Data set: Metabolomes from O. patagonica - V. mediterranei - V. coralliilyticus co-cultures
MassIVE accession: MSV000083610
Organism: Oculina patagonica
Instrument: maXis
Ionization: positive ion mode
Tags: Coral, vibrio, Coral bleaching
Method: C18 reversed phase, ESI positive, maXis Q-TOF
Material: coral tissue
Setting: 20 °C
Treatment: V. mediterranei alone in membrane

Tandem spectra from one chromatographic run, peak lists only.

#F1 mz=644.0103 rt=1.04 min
644.016 (100)
538.021 (29)
435.917 (16)
540.003 (15)
424.899 (14)
438.878 (13)
602.028 (12)
458.694 (12)
518.017 (11)
637.947 (10)
494.859 (10)
619.968 (10)
349.956 (9)
386.167 (9)
524.808 (8)
398.837 (8)
639.969 (8)
601.984 (8)
494.933 (7)
601.142 (5)

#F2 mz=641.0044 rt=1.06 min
602.017 (100)
602.128 (33)
622.011 (33)
307.982 (32)
523.115 (28)
484.941 (27)
603.022 (27)
603.055 (27)
275.901 (24)
415.973 (20)
413.257 (19)
637.900 (19)
487.855 (19)
395.966 (16)

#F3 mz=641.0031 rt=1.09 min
602.021 (100)
582.041 (28)
486.782 (18)
405.088 (17)
420.976 (15)
331.991 (14)
395.899 (13)
446.816 (12)
561.998 (11)
603.004 (11)
567.176 (11)
448.046 (9)
414.803 (8)
424.832 (8)
604.038 (8)

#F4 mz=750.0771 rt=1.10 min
129.052 (100)
705.985 (23)
622.039 (19)
644.017 (18)
697.944 (18)
369.914 (16)
695.960 (15)
623.029 (15)
602.967 (12)
671.933 (12)
283.964 (11)
353.956 (11)
394.025 (11)
541.025 (11)
475.018 (10)
380.925 (10)
572.898 (10)
553.882 (9)
275.075 (8)
540.006 (8)
602.038 (8)
409.798 (8)
603.028 (8)
713.940 (8)
601.927 (7)
706.995 (7)
345.837 (7)
677.978 (7)
472.811 (6)
709.968 (6)
593.117 (5)
706.679 (5)

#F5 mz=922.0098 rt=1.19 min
922.009 (100)
240.030 (16)
544.028 (14)
301.146 (11)
777.805 (11)
497.149 (10)
647.895 (10)
466.655 (9)
540.631 (9)
645.025 (8)
543.734 (8)
258.874 (7)
659.769 (7)
719.824 (7)
696.637 (6)
569.541 (6)
574.865 (6)
762.764 (6)
867.872 (6)
820.985 (5)
665.881 (5)
643.992 (5)
633.237 (4)

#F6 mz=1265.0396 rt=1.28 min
644.012 (100)
645.010 (17)
592.814 (11)
566.752 (7)
797.923 (7)
706.799 (7)
483.935 (7)
1007.465 (7)
394.865 (6)
410.778 (6)
720.510 (6)
766.106 (6)
892.012 (4)
625.728 (4)

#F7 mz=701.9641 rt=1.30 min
644.022 (100)
637.983 (11)
364.935 (9)
656.986 (7)
581.989 (7)
611.966 (7)
315.908 (7)
601.992 (7)
562.004 (7)
488.809 (6)
541.194 (6)
549.009 (6)
587.749 (6)
645.029 (5)
449.830 (5)
469.668 (5)
535.100 (5)
677.953 (5)

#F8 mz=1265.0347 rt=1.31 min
643.999 (100)
644.069 (16)
196.853 (16)
480.913 (15)
494.833 (15)
474.690 (14)
645.019 (12)
1077.333 (10)
962.930 (10)
1084.724 (9)
414.892 (9)
657.054 (9)
646.001 (8)
1118.541 (8)
643.865 (8)
1107.781 (6)
1176.574 (6)
1208.449 (6)
1255.608 (6)
203.989 (5)

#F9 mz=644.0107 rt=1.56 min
644.017 (100)
602.031 (26)
603.014 (16)
446.936 (11)
639.955 (10)
538.954 (9)
209.119 (9)
420.979 (9)
342.973 (8)
378.965 (8)
538.026 (8)
357.767 (7)
582.020 (7)
620.984 (7)
304.996 (6)
619.962 (5)
539.993 (5)

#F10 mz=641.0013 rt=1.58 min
602.020 (100)
432.112 (60)
208.946 (46)
356.884 (44)
539.620 (41)
558.024 (40)
601.949 (37)
603.016 (36)
411.894 (33)
493.082 (31)
622.025 (20)

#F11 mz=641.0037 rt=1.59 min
602.041 (100)
603.039 (88)
558.064 (73)
282.916 (65)
135.002 (64)
601.975 (56)
641.008 (55)
435.011 (54)
476.833 (54)
580.259 (45)
440.902 (43)
324.918 (39)
619.960 (39)
456.980 (38)
631.001 (38)
324.893 (37)
622.035 (34)
444.840 (26)
328.050 (25)
447.112 (25)
550.338 (24)
451.526 (21)
518.002 (19)

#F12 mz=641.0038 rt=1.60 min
602.022 (100)
603.026 (53)
641.005 (45)
562.796 (33)
394.786 (31)
440.876 (29)
211.960 (28)
393.971 (27)
441.025 (24)
540.019 (19)
316.008 (18)
386.031 (18)
580.901 (16)
386.891 (16)
501.756 (14)

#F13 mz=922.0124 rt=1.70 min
922.015 (100)
622.017 (22)
758.555 (12)
720.994 (12)
464.878 (11)
634.588 (11)
699.630 (11)
788.666 (11)
677.498 (10)
695.931 (10)
356.907 (9)
624.720 (9)
690.955 (9)
565.973 (8)
845.759 (8)
302.136 (8)
908.592 (8)
510.787 (7)
555.065 (7)
680.013 (7)
757.002 (7)
645.002 (6)
708.654 (6)
649.083 (5)
789.982 (4)

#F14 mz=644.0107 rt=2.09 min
644.007 (100)
639.948 (16)
602.027 (12)
484.810 (12)
491.745 (11)
622.060 (7)
321.216 (6)
604.028 (6)
562.011 (6)
557.188 (6)
476.751 (5)
582.023 (5)
579.952 (4)

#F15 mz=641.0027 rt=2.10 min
602.026 (100)
631.003 (34)
583.036 (23)
527.788 (20)
624.004 (20)
299.197 (19)
468.144 (19)
557.676 (19)
446.861 (18)
525.844 (15)
582.006 (13)
603.033 (13)
446.891 (12)

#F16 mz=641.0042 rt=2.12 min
602.023 (100)
125.986 (29)
640.999 (27)
329.192 (27)
332.935 (26)
638.995 (24)
435.980 (24)
279.138 (23)
504.991 (22)
529.680 (22)
516.726 (20)
317.026 (20)
446.732 (19)
513.936 (19)
488.834 (18)
360.764 (17)
583.020 (15)
517.996 (15)
603.010 (14)
562.100 (13)
582.016 (13)
333.950 (12)
611.217 (10)

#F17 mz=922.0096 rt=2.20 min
922.004 (100)
316.947 (18)
538.380 (18)
304.859 (16)
672.718 (15)
677.987 (13)
458.916 (13)
603.051 (12)
505.983 (11)
761.009 (11)
584.797 (10)
644.043 (10)
526.841 (10)
655.181 (9)
778.683 (9)
644.021 (7)
457.112 (7)
734.197 (6)
769.049 (5)

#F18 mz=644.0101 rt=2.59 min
644.011 (100)
602.024 (25)
619.962 (13)
603.018 (12)
270.002 (12)
641.001 (12)
345.896 (11)
476.001 (11)
509.807 (11)
482.879 (9)
420.741 (9)
457.980 (9)
518.008 (8)
581.994 (8)
220.939 (7)
543.292 (7)
368.993 (7)
411.910 (7)
273.962 (7)
501.010 (6)
538.004 (5)
618.964 (5)
431.173 (4)

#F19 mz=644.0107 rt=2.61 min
644.007 (100)
602.022 (32)
603.008 (20)
455.987 (14)
519.010 (12)
415.967 (11)
416.722 (11)
523.006 (11)
639.936 (9)
620.957 (9)
143.960 (9)
582.015 (8)
405.256 (8)
632.821 (7)
390.869 (7)
500.867 (6)
536.533 (5)

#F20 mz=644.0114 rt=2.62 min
644.003 (100)
602.028 (54)
538.008 (16)
165.941 (10)
637.968 (10)
290.982 (9)
455.985 (9)
489.938 (9)
314.947 (9)
299.940 (8)
337.084 (7)
352.988 (7)
520.982 (7)
442.943 (7)
465.993 (7)
586.790 (6)
601.886 (6)
562.000 (6)
394.966 (6)
542.009 (6)
415.962 (3)

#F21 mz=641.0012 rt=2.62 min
602.025 (100)
464.895 (46)
625.962 (41)
540.001 (35)
630.992 (31)
158.991 (29)
582.009 (29)
330.993 (28)
608.210 (28)
353.937 (27)
400.823 (26)
352.011 (25)
603.030 (23)
252.880 (23)
640.995 (20)
428.852 (20)
445.197 (20)
622.041 (18)
272.938 (17)
502.962 (16)
584.180 (16)
562.019 (15)
354.893 (14)
556.159 (14)
246.950 (13)
607.695 (13)

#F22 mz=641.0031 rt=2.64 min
602.018 (100)
641.002 (59)
518.009 (34)
465.079 (33)
366.811 (27)
637.988 (24)
618.976 (23)
603.060 (22)
396.841 (22)
199.067 (22)
583.021 (20)
576.949 (20)
547.976 (19)
582.014 (16)
520.011 (15)
540.041 (15)
222.920 (14)
526.055 (14)
566.112 (12)
375.751 (10)

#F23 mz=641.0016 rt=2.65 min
602.020 (100)
640.993 (33)
540.005 (19)
315.058 (16)
294.148 (13)
495.999 (12)
441.108 (10)
538.010 (10)
136.075 (9)
536.706 (9)
392.895 (9)
590.986 (9)
517.999 (8)
582.024 (8)
320.989 (7)
285.129 (5)

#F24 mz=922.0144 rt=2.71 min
922.009 (100)
632.051 (15)
611.842 (15)
632.866 (12)
635.885 (12)
863.159 (12)
840.858 (11)
641.068 (10)
734.992 (10)
302.085 (10)
805.845 (10)
672.198 (9)
561.933 (9)
752.713 (9)
622.064 (8)
565.961 (8)
355.775 (8)
289.142 (8)
261.938 (8)
890.680 (7)
453.939 (7)
453.769 (6)
301.214 (6)
660.936 (5)
644.020 (5)
608.695 (5)
810.895 (4)

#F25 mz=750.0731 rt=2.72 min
129.053 (100)
602.008 (16)
630.888 (11)
136.078 (9)
695.939 (9)
705.966 (9)
513.123 (8)
628.014 (7)
701.863 (7)
476.994 (7)
568.890 (7)
539.009 (7)
685.986 (7)
707.942 (7)
306.835 (7)
366.857 (7)
596.876 (6)
263.205 (6)
622.045 (6)
747.003 (5)
382.873 (5)
486.966 (5)
465.131 (5)
590.169 (5)
704.649 (5)
637.974 (5)
705.927 (5)
707.122 (5)
469.181 (5)
524.637 (5)
381.998 (5)
715.970 (5)
457.859 (4)
711.910 (4)
467.777 (4)
690.920 (4)

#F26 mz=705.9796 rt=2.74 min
644.014 (100)
602.022 (53)
644.999 (31)
705.977 (31)
621.009 (25)
582.021 (20)
456.281 (20)
462.800 (19)
408.859 (17)
272.867 (15)
563.003 (15)
573.724 (14)
308.927 (13)
550.828 (13)
416.849 (13)
496.771 (13)
540.008 (13)
643.956 (13)
360.829 (13)
645.998 (13)
529.122 (13)
478.810 (12)
529.911 (12)
406.907 (10)
622.032 (10)
604.025 (9)
689.525 (9)
368.071 (9)
537.713 (9)
686.005 (9)
639.975 (8)
619.049 (8)
469.949 (7)
665.963 (7)
509.989 (7)
623.010 (7)

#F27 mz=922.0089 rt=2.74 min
922.013 (100)
572.808 (17)
262.929 (13)
548.837 (13)
808.736 (13)
302.081 (12)
827.759 (12)
622.050 (11)
723.756 (11)
468.797 (11)
597.979 (11)
644.005 (10)
700.217 (9)
775.626 (9)
881.963 (8)
778.029 (7)
463.808 (5)
791.067 (5)

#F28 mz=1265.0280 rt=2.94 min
644.018 (100)
645.031 (36)
192.988 (13)
574.766 (10)
643.638 (10)
1037.178 (9)
563.865 (9)
1116.540 (9)
162.026 (9)
140.062 (8)
1125.746 (8)
426.724 (7)
909.169 (7)
1029.384 (7)
1016.931 (7)
950.720 (6)
835.242 (6)
894.552 (6)
634.851 (5)
924.075 (5)
1139.824 (5)
1014.559 (5)
1129.796 (5)
1002.542 (5)

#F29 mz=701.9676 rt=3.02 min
644.002 (100)
602.021 (18)
538.018 (16)
352.160 (16)
541.827 (14)
239.049 (14)
416.859 (14)
400.825 (13)
206.016 (13)
622.056 (12)
474.905 (12)
300.057 (12)
343.951 (11)
403.027 (11)
406.041 (11)
311.193 (10)
491.971 (9)
546.794 (9)
659.114 (9)
582.021 (9)
605.681 (9)
332.933 (9)
621.893 (8)
258.078 (8)
244.120 (8)
578.696 (8)
295.183 (7)
640.823 (7)
486.052 (6)
327.037 (6)
645.008 (5)
679.838 (4)

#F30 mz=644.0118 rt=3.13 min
644.012 (100)
602.018 (29)
638.965 (13)
518.005 (12)
195.993 (11)
538.010 (11)
467.193 (11)
536.915 (11)
453.974 (10)
236.970 (9)
582.013 (8)
521.992 (8)
345.123 (8)
349.108 (8)
526.011 (8)
250.981 (8)
246.117 (7)
562.000 (7)
541.994 (7)
501.242 (7)
354.932 (7)
585.243 (7)
255.888 (6)
427.018 (6)
543.317 (6)
538.944 (6)
392.000 (5)
497.985 (5)
522.772 (5)
369.900 (5)
516.962 (5)
282.977 (4)
543.018 (4)
208.952 (4)
384.029 (3)
451.018 (3)
